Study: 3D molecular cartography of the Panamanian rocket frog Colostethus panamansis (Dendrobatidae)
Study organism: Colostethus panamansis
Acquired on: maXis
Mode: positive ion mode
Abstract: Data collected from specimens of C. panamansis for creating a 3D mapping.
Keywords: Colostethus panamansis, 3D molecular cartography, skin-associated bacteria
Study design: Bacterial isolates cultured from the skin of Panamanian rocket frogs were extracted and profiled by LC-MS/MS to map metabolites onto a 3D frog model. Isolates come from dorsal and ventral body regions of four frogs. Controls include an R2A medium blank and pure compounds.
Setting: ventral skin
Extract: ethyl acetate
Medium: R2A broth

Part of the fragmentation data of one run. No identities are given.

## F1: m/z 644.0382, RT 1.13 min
122.9247 100 | 191.0752 51 | 204.9581 96 | 220.9318 47 | 236.9048 91 |
237.0707 82 | 237.9102 47 | 239.0285 53 | 242.9204 47 | 255.0804 57 |
288.9210 55 | 304.8904 95 | 323.0580 78 | 324.0533 51 | 325.0570 65 |
351.0547 42 | 353.0454 63 | 369.0252 54

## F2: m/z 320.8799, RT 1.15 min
190.9947 17 | 191.0785 14 | 207.0452 17 | 238.9218 14 | 240.9177 14 |
240.9524 55 | 258.9629 35 | 259.9662 15 | 265.0543 19 | 276.9763 63 |
283.0640 52 | 284.0692 26 | 292.9633 14 | 301.0743 100 | 302.0742 21 |
303.0754 19 | 304.9722 28 | 319.0909 22

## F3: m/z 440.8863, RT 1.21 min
106.9496 7 | 122.9245 82 | 124.9253 11 | 191.0754 100 | 192.0806 7 |
206.8904 12 | 207.0496 54 | 223.0230 59 | 236.9044 33 | 237.0710 21 |
238.9093 7 | 239.0634 10 | 255.0850 9 | 304.8895 9 | 305.0549 27 |
306.0580 12 | 321.0329 9 | 337.1787 6

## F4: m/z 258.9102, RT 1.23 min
106.9497 6 | 122.9242 68 | 124.9212 7 | 124.9408 9 | 177.0633 5 |
191.0779 100 | 192.0797 22 | 193.9938 6

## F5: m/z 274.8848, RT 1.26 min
122.9227 100 | 122.9797 6 | 124.9231 14 | 148.1968 5 | 191.0799 22 |
192.0778 4 | 193.0390 5 | 193.0986 5 | 207.0468 46

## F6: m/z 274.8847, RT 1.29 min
122.9228 100 | 124.9195 13 | 126.0890 6 | 129.0673 7 | 178.0563 12 |
190.9131 10 | 191.0740 20 | 202.1127 9 | 207.0491 41 | 208.0474 13 |
213.1121 7 | 215.1037 6

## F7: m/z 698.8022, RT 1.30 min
122.9249 88 | 124.9234 19 | 190.9110 53 | 206.8874 34 | 207.0502 35 |
208.8823 12 | 216.0123 16 | 223.0251 35 | 231.9885 21 | 235.0565 37 |
242.9252 30 | 251.0293 27 | 258.8993 100 | 274.8728 80 | 276.8741 15 |
371.0370 12 | 394.8793 12 | 531.1505 11

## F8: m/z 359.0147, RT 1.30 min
116.0710 17 | 122.9254 100 | 151.0686 9 | 175.1195 18 | 176.1219 12 |
191.0788 19 | 200.0399 17 | 207.0516 56 | 209.0040 13 | 215.1142 15 |
223.0226 51 | 230.1574 12 | 242.0939 13 | 244.1668 10 | 263.1127 8 |
341.1365 10 | 342.1168 8 | 357.2499 22

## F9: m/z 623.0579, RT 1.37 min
289.9430 9 | 290.9272 5 | 291.9371 6 | 331.9538 15 | 333.9508 6 |
351.9612 9 | 373.9665 5 | 393.9716 24 | 413.9776 14 | 415.9751 14 |
455.9878 20 | 457.9815 6 | 475.9929 25 | 477.9880 46 | 478.9866 5 |
540.0056 100 | 541.0094 15 | 558.0173 32

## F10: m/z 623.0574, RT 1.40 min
269.9368 5 | 289.9441 7 | 331.9535 12 | 351.9583 6 | 353.9557 4 |
393.9709 22 | 413.9757 13 | 415.9738 14 | 455.9865 19 | 457.9821 5 |
475.9927 21 | 477.9891 42 | 478.9904 5 | 540.0063 100 | 541.0071 15 |
558.0161 36 | 559.0223 5

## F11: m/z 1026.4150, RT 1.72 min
127.0351 5 | 145.0501 29 | 155.0827 3 | 163.0582 46 | 289.0932 7 |
325.1143 100 | 326.1179 15 | 327.1192 3 | 343.1584 6 | 454.1603 3 |
487.1546 7 | 520.2186 3 | 527.1591 22

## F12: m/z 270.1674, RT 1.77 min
98.0587 6 | 141.0647 12 | 164.1183 3 | 165.1026 28 | 166.1053 5 |
183.1131 26 | 184.1152 3 | 210.1241 37 | 211.1074 100 | 212.1103 12 |
236.1022 6 | 253.1313 4

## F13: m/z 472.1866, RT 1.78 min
114.0563 10 | 130.0486 10 | 148.0601 18 | 160.0614 15 | 161.0646 10 |
162.0550 9 | 192.0640 8 | 208.0602 28 | 226.0705 58 | 228.0844 8 |
238.0779 11 | 246.0964 22 | 256.0876 9 | 274.0925 40 | 275.0945 13 |
292.1009 100 | 293.1080 17 | 454.1541 13

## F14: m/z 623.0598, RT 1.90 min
287.9469 5 | 289.9446 9 | 331.9551 13 | 351.9606 9 | 353.9581 6 |
373.9655 6 | 393.9712 27 | 395.9657 6 | 413.9796 14 | 415.9751 17 |
455.9889 21 | 457.9840 7 | 475.9953 27 | 477.9907 39 | 478.9882 6 |
540.0067 100 | 541.0121 15 | 558.0176 37

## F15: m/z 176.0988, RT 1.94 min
100.9589 6 | 110.0698 6 | 112.0751 100 | 113.0773 58 | 113.9176 6 |
114.0555 16 | 119.9159 9 | 124.0839 9 | 130.0885 31 | 158.0820 10

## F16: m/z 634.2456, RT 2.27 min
114.0563 3 | 127.0377 5 | 145.0471 7 | 148.0613 19 | 160.0598 5 |
180.0638 4 | 208.0618 8 | 226.0718 18 | 246.0946 13 | 248.0976 3 |
262.1288 8 | 274.0930 29 | 275.0941 6 | 280.1372 4 | 292.1021 100 |
293.1079 14 | 436.1618 4 | 454.1600 13

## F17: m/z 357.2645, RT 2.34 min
120.0541 7 | 127.0865 18 | 129.1011 28 | 130.0856 43 | 130.1038 10 |
147.1125 36 | 152.0660 10 | 155.0804 26 | 156.0750 21 | 163.0864 7 |
169.0979 8 | 183.1493 100 | 184.1486 9 | 186.1358 6 | 211.1445 13 |
216.0970 8 | 260.1964 49 | 261.2007 9

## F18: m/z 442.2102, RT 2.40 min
130.0859 23 | 136.0754 8 | 150.0909 7 | 155.0811 8 | 169.1106 19 |
196.0948 12 | 197.1019 9 | 198.1112 23 | 216.1239 45 | 217.1254 9 |
229.1194 9 | 244.1169 39 | 246.0965 12 | 262.1284 100 | 263.1343 14 |
264.1040 8 | 424.1800 8 | 425.2157 11

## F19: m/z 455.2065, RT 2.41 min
97.0277 11 | 126.0546 12 | 128.0391 9 | 134.0444 18 | 138.0552 68 |
143.0562 20 | 144.0647 21 | 146.0475 16 | 162.0768 19 | 168.0644 16 |
186.0744 18 | 212.0555 36 | 232.0816 21 | 233.1110 10 | 260.0768 100 |
276.1078 19 | 278.0869 81 | 441.2122 9

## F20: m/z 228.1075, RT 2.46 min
95.0597 3 | 97.0517 3 | 116.0677 3 | 124.0885 3 | 127.0902 5 |
130.0486 4 | 130.0977 4 | 130.9251 4 | 139.0477 4 | 141.0652 100 |
142.0670 11 | 148.0623 4 | 151.0864 4 | 169.0626 15 | 187.0727 3 |
202.9728 6 | 211.0703 31 | 212.9410 5

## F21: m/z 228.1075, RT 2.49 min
96.0645 3 | 109.0781 6 | 110.0676 3 | 127.0871 4 | 129.1012 3 |
141.0390 4 | 141.0646 100 | 142.0635 5 | 149.1013 3 | 167.0866 3 |
169.0606 22 | 169.0953 4 | 170.0642 4 | 171.0784 4 | 202.9685 6 |
211.0727 43 | 212.0746 7

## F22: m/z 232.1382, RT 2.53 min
110.0709 41 | 111.0528 7 | 112.0766 7 | 121.0415 7 | 129.1028 100 |
138.0656 6 | 139.0501 7 | 140.0719 18 | 154.0743 9 | 162.1006 10 |
166.0628 7 | 167.0826 18 | 169.0474 7 | 187.0084 10 | 205.0142 22 |
207.1243 21 | 213.0863 7 | 217.1113 10

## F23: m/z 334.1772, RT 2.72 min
96.0443 6 | 101.0692 18 | 112.0772 8 | 126.0624 6 | 128.1066 17 |
129.1005 23 | 149.0632 14 | 155.1177 8 | 167.1938 6 | 173.1285 100 |
174.1290 6 | 197.1185 6 | 216.1356 6 | 219.1467 6 | 231.1052 9 |
233.1132 6 | 261.1326 6 | 297.2028 6

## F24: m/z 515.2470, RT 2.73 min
112.0874 27 | 140.0649 17 | 155.0435 80 | 155.0804 15 | 172.0718 96 |
197.1034 30 | 205.0833 19 | 235.0950 16 | 269.1228 43 | 294.1179 21 |
311.1471 47 | 344.1644 24 | 351.1328 16 | 369.1776 18 | 386.1759 100 |
387.1834 32 | 457.1718 23 | 497.2032 23

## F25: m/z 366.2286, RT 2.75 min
110.0720 46 | 111.0721 3 | 129.1001 3 | 136.0871 3 | 156.0761 100 |
157.0786 9 | 158.0845 5 | 183.1514 17 | 191.9763 4 | 193.1342 5 |
194.1258 3 | 198.1116 4 | 215.9713 4 | 223.1548 3 | 249.1208 4 |
251.1424 4 | 269.1605 17 | 279.1463 7

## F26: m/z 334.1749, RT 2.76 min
101.0724 4 | 114.0545 4 | 126.0523 4 | 128.1051 14 | 129.1093 6 |
149.0594 17 | 151.0104 4 | 155.1138 4 | 164.1051 4 | 173.0524 4 |
173.1273 100 | 174.1337 11 | 175.1337 4 | 192.1024 5 | 201.1258 5 |
231.0874 5 | 232.0953 4 | 233.1144 9

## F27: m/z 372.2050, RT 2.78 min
127.0833 9 | 129.1028 10 | 130.0490 4 | 147.0735 21 | 148.0766 6 |
155.0833 14 | 172.1013 4 | 175.1178 11 | 199.1079 8 | 201.1147 4 |
227.1000 12 | 229.1188 16 | 242.1604 4 | 244.1290 100 | 245.1336 14 |
284.1231 8 | 301.1524 11 | 302.1402 4

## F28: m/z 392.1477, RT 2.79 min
130.0499 24 | 130.0892 12 | 148.0611 14 | 154.0477 22 | 157.0928 12 |
159.0795 23 | 163.0650 14 | 167.0796 15 | 171.0744 100 | 181.0552 44 |
199.0683 17 | 217.0786 59 | 241.0959 21 | 245.0767 16 | 266.1131 26 |
283.1651 12 | 329.1817 14 | 377.1419 18

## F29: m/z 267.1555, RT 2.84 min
110.0704 21 | 122.0716 100 | 123.0801 36 | 124.0868 46 | 134.0204 15 |
139.0992 33 | 146.9982 18 | 149.0271 20 | 150.0654 16 | 175.1198 22 |
183.0194 15 | 207.0172 16 | 209.1410 87 | 210.1332 17 | 211.1076 96 |
237.1382 88 | 239.1527 88 | 249.1393 15

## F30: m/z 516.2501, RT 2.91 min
132.1024 100 | 133.1013 8 | 145.0958 8 | 146.0283 8 | 163.1084 7 |
181.1342 6 | 209.1489 6 | 213.0841 7 | 225.0880 9 | 242.0565 6 |
258.1557 6 | 268.0945 6 | 296.1359 6 | 327.1304 6 | 333.1646 6 |
335.0560 8 | 386.1931 8 | 498.2181 7

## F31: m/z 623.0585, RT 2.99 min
125.9911 5 | 287.9480 5 | 289.9427 7 | 329.9604 5 | 331.9537 12 |
351.9597 8 | 353.9523 5 | 373.9645 5 | 393.9702 25 | 413.9769 15 |
415.9727 13 | 455.9861 22 | 457.9851 6 | 475.9926 23 | 477.9882 43 |
540.0050 100 | 541.0083 12 | 558.0158 33

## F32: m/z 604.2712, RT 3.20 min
97.0315 7 | 145.0480 12 | 170.0471 8 | 181.0621 7 | 196.0942 19 |
197.1028 8 | 216.1213 23 | 234.1286 19 | 244.1184 37 | 262.1294 100 |
263.1337 11 | 319.1495 9 | 359.1043 8 | 361.1199 6 | 424.1786 19 |
452.0901 7 | 602.2963 8 | 604.2747 10

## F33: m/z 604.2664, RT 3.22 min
129.1007 4 | 145.0566 4 | 196.1031 5 | 216.1247 10 | 234.1384 6 |
244.1162 17 | 245.1272 4 | 262.1291 100 | 263.1297 7 | 344.1003 4 |
344.9805 5 | 360.1297 4 | 406.1641 5 | 424.1820 11 | 452.1155 4 |
470.1337 5 | 586.2192 5 | 586.2613 4

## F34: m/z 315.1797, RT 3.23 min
127.0856 30 | 128.0898 9 | 138.0870 6 | 141.1034 8 | 143.1177 8 |
155.0785 17 | 156.0783 6 | 165.0562 7 | 176.0023 9 | 177.0914 6 |
183.0782 6 | 184.1100 7 | 187.1079 100 | 188.1109 8 | 226.1144 8 |
227.0953 14 | 244.1344 22 | 247.1188 6

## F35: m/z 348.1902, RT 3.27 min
101.0705 14 | 107.0832 9 | 128.1096 13 | 130.0521 7 | 132.1029 8 |
136.0537 8 | 142.9820 8 | 148.0601 18 | 158.0886 11 | 173.1288 100 |
175.1228 9 | 181.0974 10 | 207.1264 9 | 215.1102 10 | 226.1129 11 |
247.1229 8 | 248.0679 9 | 248.1649 9

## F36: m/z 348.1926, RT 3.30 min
101.0700 9 | 128.1079 13 | 129.0990 7 | 130.0501 11 | 134.0334 8 |
136.0612 11 | 148.0594 5 | 152.0561 16 | 153.1005 9 | 158.0923 6 |
169.1036 6 | 171.1052 8 | 173.1273 100 | 174.1312 9 | 199.1026 5 |
245.1180 10 | 247.1370 9 | 249.1842 5

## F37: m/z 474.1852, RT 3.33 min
97.0248 18 | 104.0531 13 | 110.0728 14 | 133.0575 14 | 148.0618 19 |
150.0569 18 | 199.0986 13 | 212.0644 20 | 228.0688 56 | 230.0771 13 |
248.0916 23 | 258.0792 15 | 276.0896 100 | 277.0926 14 | 278.0885 22 |
294.0983 94 | 332.1111 18 | 360.1142 15

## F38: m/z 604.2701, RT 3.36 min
102.0588 3 | 118.0854 7 | 127.0407 10 | 130.0862 13 | 145.0565 4 |
180.1044 3 | 196.0919 11 | 198.1184 7 | 216.1255 20 | 234.1368 8 |
244.1159 35 | 245.1203 8 | 262.1290 100 | 263.1321 14 | 424.1886 12 |
568.2197 4 | 586.2251 7 | 587.2207 4

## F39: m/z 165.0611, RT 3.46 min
95.0488 100 | 119.0508 29 | 123.0435 41 | 127.0364 5 | 129.0662 4 |
137.0620 5 | 147.0469 6 | 151.0253 5

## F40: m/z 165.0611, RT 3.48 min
95.0484 100 | 96.0528 9 | 103.0559 6 | 119.0485 51 | 120.0474 4 |
123.0435 51 | 124.0496 6 | 125.0845 6 | 136.1044 5 | 147.0477 7 |
148.0472 5 | 151.0222 6

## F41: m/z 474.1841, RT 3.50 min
97.0315 10 | 104.0518 11 | 127.0377 17 | 133.0292 21 | 150.0571 32 |
184.0628 10 | 212.0752 16 | 220.0805 22 | 228.0683 44 | 230.0854 17 |
248.0932 21 | 258.0809 28 | 276.0896 100 | 277.0936 11 | 294.0999 81 |
295.1009 19 | 438.1368 16 | 456.1471 9

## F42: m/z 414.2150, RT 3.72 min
110.0722 5 | 127.0867 20 | 129.0627 10 | 130.0460 5 | 133.0633 5 |
155.0811 12 | 175.1167 7 | 189.0870 100 | 190.0900 6 | 209.0911 5 |
209.1284 8 | 226.1535 13 | 227.1112 5 | 238.1221 5 | 268.1391 4 |
286.1420 62 | 287.1436 15 | 343.1593 5

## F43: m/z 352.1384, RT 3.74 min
97.0299 24 | 114.0562 17 | 120.0798 22 | 125.0495 20 | 127.0416 18 |
142.0568 18 | 164.0704 22 | 192.0654 100 | 196.0657 18 | 210.0713 21 |
238.0713 91 | 256.0838 19 | 257.0874 18 | 262.1436 20 | 270.0973 18 |
288.1058 32 | 316.1025 38 | 334.1161 34

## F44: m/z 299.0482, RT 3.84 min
110.0703 13 | 120.0115 14 | 120.9945 13 | 128.0654 6 | 129.0975 10 |
132.0121 11 | 136.0838 6 | 136.9762 7 | 139.8828 7 | 145.0444 7 |
162.0225 7 | 167.1240 6 | 178.0161 100 | 179.0167 7 | 180.0123 7 |
184.0703 6 | 189.0524 6 | 242.1220 7

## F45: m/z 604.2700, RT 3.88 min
97.0442 6 | 127.0347 9 | 130.0908 9 | 145.0599 6 | 178.0183 5 |
195.0329 6 | 196.0964 7 | 197.0999 6 | 216.1235 27 | 234.1364 21 |
244.1209 31 | 262.1266 100 | 263.1324 25 | 264.1388 7 | 280.1386 7 |
323.0450 10 | 372.9394 6 | 424.1785 27

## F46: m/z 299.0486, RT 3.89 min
109.0764 5 | 120.0125 30 | 127.9461 5 | 129.1021 8 | 130.1087 5 |
132.0107 20 | 134.0264 11 | 139.0014 5 | 157.1133 5 | 162.0199 12 |
164.0863 6 | 176.0076 6 | 178.0168 100 | 178.9638 6 | 179.0190 11 |
180.0344 9 | 235.1136 5 | 240.1193 5

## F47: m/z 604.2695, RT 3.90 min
145.0485 8 | 152.0510 8 | 155.0871 6 | 198.1157 5 | 212.0555 5 |
216.1204 6 | 226.0668 6 | 244.0872 6 | 244.1196 27 | 245.1232 9 |
246.1870 8 | 262.1260 100 | 263.1264 7 | 286.1469 5 | 341.9915 6 |
424.1828 14 | 484.1971 5 | 602.2614 7

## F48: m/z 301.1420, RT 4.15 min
102.0575 15 | 107.0472 9 | 110.0716 100 | 111.0687 12 | 120.0564 14 |
136.0501 12 | 136.0760 33 | 150.0703 11 | 166.0554 11 | 167.0656 9 |
202.9503 11 | 211.0905 10 | 228.1129 65 | 273.1423 22 | 274.1432 9 |
284.1053 17 | 284.9701 11 | 285.1173 10

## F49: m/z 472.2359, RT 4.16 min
130.0494 21 | 148.0600 32 | 170.0429 36 | 181.0963 41 | 187.0711 37 |
205.0851 77 | 206.0878 20 | 209.0909 91 | 210.0928 20 | 223.1176 24 |
233.1050 33 | 240.1462 55 | 251.1125 55 | 268.1382 56 | 269.1362 18 |
308.1336 27 | 343.1718 100 | 344.1660 24

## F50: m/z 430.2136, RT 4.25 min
110.0689 10 | 127.0866 50 | 129.0995 11 | 141.1026 29 | 155.0798 100 |
169.0983 18 | 198.1236 12 | 203.0970 10 | 208.1098 14 | 211.1123 12 |
212.1054 16 | 226.1182 50 | 230.1208 14 | 255.1432 15 | 259.0963 11 |
276.1098 14 | 283.1359 14 | 373.1693 20

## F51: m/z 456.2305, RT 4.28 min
127.0836 20 | 139.0529 9 | 143.0808 44 | 153.0425 22 | 155.0803 22 |
171.0769 43 | 189.0859 100 | 190.0869 11 | 201.0873 10 | 209.0934 10 |
211.1075 23 | 214.0797 19 | 268.1299 13 | 286.1382 70 | 287.1436 21 |
302.1383 12 | 343.1512 10 | 381.1838 10

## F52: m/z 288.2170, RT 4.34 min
112.0861 21 | 125.0391 9 | 127.0933 12 | 136.0692 9 | 158.0912 9 |
175.1169 100 | 177.0915 10 | 197.1239 10 | 199.0670 11 | 212.1294 9 |
227.0970 8 | 228.1670 9 | 229.1506 13 | 241.9731 10 | 245.0206 8 |
254.1478 8 | 271.1756 40 | 272.1818 11

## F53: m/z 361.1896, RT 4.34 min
96.0448 4 | 102.0526 6 | 124.0425 4 | 129.0962 3 | 135.0282 9 |
141.0647 10 | 145.0573 4 | 152.0555 100 | 153.0393 15 | 159.0746 17 |
183.1126 6 | 184.1159 4 | 187.0712 9 | 297.0248 3 | 326.1388 4

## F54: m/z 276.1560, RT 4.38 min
98.1069 11 | 103.0476 15 | 127.0940 15 | 149.0736 13 | 153.0659 17 |
156.0624 18 | 161.0704 20 | 167.0790 28 | 170.1156 23 | 195.0808 19 |
195.1161 14 | 208.9051 17 | 209.0950 15 | 212.1287 43 | 213.1307 13 |
230.1368 100 | 231.1391 22 | 258.1315 23

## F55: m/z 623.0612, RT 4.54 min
287.9486 6 | 289.9440 6 | 290.9292 6 | 331.9538 13 | 351.9609 9 |
353.9569 6 | 373.9655 5 | 393.9707 25 | 413.9776 15 | 415.9715 16 |
455.9878 18 | 457.9838 8 | 475.9933 26 | 477.9897 39 | 540.0065 100 |
541.0089 13 | 558.0167 33 | 559.0200 5

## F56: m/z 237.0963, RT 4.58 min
106.0593 6 | 110.9770 5 | 118.0665 7 | 128.0518 30 | 130.0985 5 |
133.0493 5 | 142.0865 6 | 146.0611 100 | 147.0660 20 | 148.0385 7 |
153.0648 7 | 156.0807 8 | 158.0967 6 | 173.0711 6 | 174.0379 5 |
185.1060 5 | 192.0579 8 | 237.0950 5

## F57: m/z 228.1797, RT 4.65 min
99.0921 31 | 112.0777 24 | 113.0363 11 | 127.0872 69 | 128.0886 4 |
138.1269 39 | 139.1295 4 | 152.0553 5 | 156.0878 13 | 166.1202 12 |
166.9466 10 | 180.9301 5 | 183.1481 69 | 184.1564 9 | 184.9526 5 |
202.9689 14 | 211.1448 100 | 212.1477 30

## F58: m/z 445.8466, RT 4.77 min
152.0308 12 | 172.0693 12 | 172.9511 15 | 190.9640 11 | 209.1285 11 |
213.0834 12 | 217.0815 20 | 226.1177 12 | 230.1144 18 | 231.1205 11 |
245.1083 22 | 249.8744 47 | 265.8936 12 | 267.8822 93 | 268.8904 12 |
285.8925 100 | 286.8923 11 | 365.8677 14

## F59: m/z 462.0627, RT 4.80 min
98.9868 5 | 102.0565 11 | 124.0478 10 | 129.1060 6 | 136.9344 7 |
148.0604 10 | 152.0578 100 | 153.0574 7 | 170.0141 6 | 187.1082 40 |
215.1026 11 | 241.0828 5 | 263.0900 12 | 265.1025 5 | 272.1358 7 |
300.1200 5 | 304.1303 5 | 361.1758 5

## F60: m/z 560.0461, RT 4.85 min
97.0313 6 | 136.9296 6 | 148.0705 9 | 152.0562 100 | 153.0408 6 |
153.0620 15 | 170.0146 6 | 171.1089 6 | 189.0881 6 | 203.0963 5 |
311.1277 5 | 326.1401 5 | 345.1055 6 | 364.0646 17 | 377.2112 5 |
381.9667 9 | 389.1553 5 | 427.2122 6

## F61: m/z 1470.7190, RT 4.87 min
98.9800 6 | 185.0931 5 | 196.9603 71 | 258.0730 4 | 294.9368 82 |
392.9191 100 | 394.9316 7 | 490.8933 69 | 492.8969 8 | 588.8788 57 |
590.8657 5 | 686.8423 33 | 688.8627 7 | 784.7610 8 | 784.8326 22 |
882.7962 5 | 980.7812 5 | 980.8329 7

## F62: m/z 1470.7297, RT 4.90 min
130.0464 4 | 196.9618 61 | 228.0236 6 | 294.9390 100 | 295.9436 4 |
392.9189 84 | 394.9215 3 | 490.8931 77 | 588.8760 55 | 590.8723 7 |
686.8476 39 | 784.8171 20 | 882.8179 12 | 980.7545 7 | 1078.7817 6 |
1176.7092 4 | 1274.7086 3 | 1372.6954 4

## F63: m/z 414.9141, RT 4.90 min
120.9659 100 | 130.0502 8 | 138.9780 4 | 141.0996 5 | 143.0804 7 |
143.1147 4 | 147.0760 15 | 149.0576 7 | 169.0958 4 | 171.0753 6 |
218.9395 19 | 236.9357 5 | 244.1315 11 | 268.1285 6 | 301.1431 4 |
317.1816 4 | 336.9147 4 | 339.1584 9

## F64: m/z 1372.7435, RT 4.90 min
98.9837 12 | 100.9892 5 | 196.9609 66 | 283.0780 9 | 294.9388 63 |
392.9167 100 | 394.9134 4 | 444.2266 4 | 490.8919 73 | 492.8996 5 |
588.8658 37 | 686.8380 29 | 708.8175 4 | 709.0944 4 | 784.7983 5 |
784.8306 5 | 784.8740 4 | 882.8102 10

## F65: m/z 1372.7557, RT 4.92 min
196.9586 97 | 201.0848 4 | 283.0783 4 | 294.9390 96 | 296.9445 7 |
392.9147 100 | 394.9208 9 | 490.8964 71 | 491.8889 9 | 492.9032 9 |
536.1978 4 | 560.0203 6 | 588.8710 53 | 686.8464 28 | 784.8125 12 |
882.7861 6 | 980.7654 7 | 1078.7461 4

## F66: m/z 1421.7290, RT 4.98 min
98.9855 11 | 179.9970 5 | 196.9607 100 | 198.9625 4 | 294.9385 65 |
295.9547 5 | 392.9184 51 | 489.1114 4 | 490.8935 47 | 588.8137 5 |
588.8674 26 | 593.0047 5 | 686.8445 27 | 739.7728 5 | 784.8168 19 |
786.8259 5 | 882.7819 15 | 936.1273 4

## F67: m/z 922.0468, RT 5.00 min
98.9861 25 | 270.9223 14 | 332.8802 59 | 350.7939 14 | 350.8939 100 |
368.9158 15 | 373.9784 15 | 384.1698 22 | 405.2187 16 | 416.8496 32 |
430.8654 94 | 431.8703 17 | 433.8868 16 | 448.8737 28 | 472.1653 17 |
531.1927 13 | 590.6553 13 | 789.9736 13

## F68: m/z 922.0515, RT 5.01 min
98.9822 13 | 136.9402 28 | 155.0110 13 | 232.0867 12 | 234.9146 24 |
240.9318 14 | 332.8989 13 | 334.6530 13 | 350.8939 100 | 368.9044 13 |
383.1997 18 | 386.1777 12 | 416.8971 14 | 430.8572 99 | 432.2129 20 |
528.8621 19 | 532.2733 12 | 589.3348 13

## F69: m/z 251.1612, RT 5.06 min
108.0581 5 | 110.0702 100 | 111.0715 10 | 122.0681 5 | 138.0682 8 |
155.0820 7 | 162.1088 7 | 166.0623 14 | 177.0771 14 | 178.1319 57 |
179.1351 5 | 190.1370 11 | 206.1228 5 | 220.1126 6 | 223.1551 26 |
233.1401 6 | 234.1250 19 | 235.1213 8

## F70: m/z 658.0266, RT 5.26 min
152.0560 100 | 153.0581 12 | 265.0856 8 | 364.0669 36 | 365.0697 6 |
511.2473 3 | 655.9925 6

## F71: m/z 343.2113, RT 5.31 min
105.0311 5 | 107.0854 7 | 129.1030 7 | 130.0513 32 | 147.0765 44 |
148.0899 5 | 156.0587 5 | 174.0975 6 | 176.0710 6 | 181.0551 11 |
183.1519 7 | 195.0388 6 | 218.0798 5 | 220.0893 5 | 227.1034 26 |
243.0919 9 | 244.1304 100 | 245.1314 14

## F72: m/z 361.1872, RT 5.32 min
97.0328 4 | 98.9836 12 | 110.0369 10 | 129.0990 8 | 133.0601 5 |
135.0291 11 | 142.0575 5 | 148.0570 4 | 152.0564 100 | 153.0416 5 |
154.0226 4 | 162.0793 4 | 167.0927 6 | 171.1113 4 | 186.1263 5 |
191.0966 4 | 216.1041 5 | 239.1042 5

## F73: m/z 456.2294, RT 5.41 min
98.0981 8 | 116.1075 14 | 143.0546 9 | 144.1016 15 | 152.0626 9 |
164.1071 15 | 208.0621 7 | 210.1132 19 | 212.1280 27 | 230.1381 100 |
231.1375 18 | 245.1260 7 | 248.1518 21 | 258.1326 77 | 275.1355 12 |
276.1479 95 | 277.1368 15 | 438.1890 13

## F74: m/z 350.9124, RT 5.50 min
118.9200 5 | 136.9305 19 | 148.0532 5 | 154.9429 23 | 169.0638 5 |
172.9498 18 | 176.1100 5 | 190.9593 31 | 204.0882 6 | 234.9058 19 |
251.1463 8 | 252.9171 39 | 267.1342 9 | 268.8870 14 | 270.9285 100 |
272.9363 8 | 286.9132 6 | 288.9392 15
